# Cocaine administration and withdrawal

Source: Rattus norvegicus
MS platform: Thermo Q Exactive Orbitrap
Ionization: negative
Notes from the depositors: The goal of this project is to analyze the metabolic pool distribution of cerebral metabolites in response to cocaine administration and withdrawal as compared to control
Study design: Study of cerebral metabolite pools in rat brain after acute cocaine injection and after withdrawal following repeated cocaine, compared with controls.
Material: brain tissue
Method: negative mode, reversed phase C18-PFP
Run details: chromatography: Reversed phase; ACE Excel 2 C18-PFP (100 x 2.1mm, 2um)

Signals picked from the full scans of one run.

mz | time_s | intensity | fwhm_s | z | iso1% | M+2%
556.2 | 115 | 7.3e3 | 2 | - | - | -
259.1 | 115 | 7.2e3 | 4 | - | - | -
308.2 | 115 | 6.5e3 | 4 | - | - | -
536.3 | 115 | 6.4e3 | 3 | 1 | 49 | -
557.2 | 115 | 6.0e3 | 3 | - | - | -
147.0 | 115 | 5.6e3 | 4 | - | - | -
743.2 | 115 | 5.3e3 | 4 | - | - | -
293.2 | 116 | 1.7e4 | 2 | - | - | -
335.2 | 116 | 8.2e3 | 2 | 1 | 38 | -
417.2 | 116 | 7.2e3 | 4 | - | - | -
675.1 | 116 | 5.9e3 | 5 | - | - | -
258.2 | 116 | 1.1e4 | 4 | - | - | -
827.2 | 116 | 8.0e3 | 2 | - | - | -
803.5 | 117 | 1.1e4 | 2 | - | - | -
459.2 | 117 | 9.5e3 | 3 | - | - | -
862.1 | 117 | 2.9e4 | 1 | 1 | 34 | -
222.0 | 117 | 2.4e4 | 2 | 1 | 20 | -
178.1 | 117 | 9.1e3 | 2 | - | - | -
804.2 | 117 | 7.9e3 | 3 | - | - | -
644.1 | 118 | 1.1e4 | 3 | - | - | -
489.1 | 118 | 9.5e3 | 3 | - | - | -
430.2 | 118 | 9.2e3 | 2 | 1 | 33 | -
873.2 | 118 | 6.5e3 | 3 | - | - | -
872.1 | 118 | 5.3e3 | 4 | - | - | -
134.0 | 118 | 2.5e4 | 2 | - | - | -
438.1 | 118 | 1.4e4 | 2 | - | - | -
361.2 | 118 | 1.0e4 | 2 | - | - | -
555.2 | 118 | 9.2e3 | 2 | - | - | -
306.1 | 118 | 7.1e3 | 2 | - | - | -
439.2 | 118 | 7.0e3 | 2 | - | - | -
653.1 | 118 | 6.6e3 | 4 | - | - | -
921.0 | 118 | 6.4e3 | 2 | - | - | -
350.0 | 118 | 6.3e3 | 2 | - | - | -
541.2 | 118 | 6.1e3 | 2 | - | - | -
823.3 | 119 | 1.3e4 | 3 | 1 | 51 | -
842.4 | 119 | 9.4e3 | 7 | - | - | -
300.3 | 119 | 9.3e3 | 2 | - | - | -
752.4 | 119 | 7.2e3 | 3 | - | - | -
283.2 | 119 | 7.4e3 | 2 | - | - | -
481.2 | 119 | 5.3e3 | 3 | - | - | -
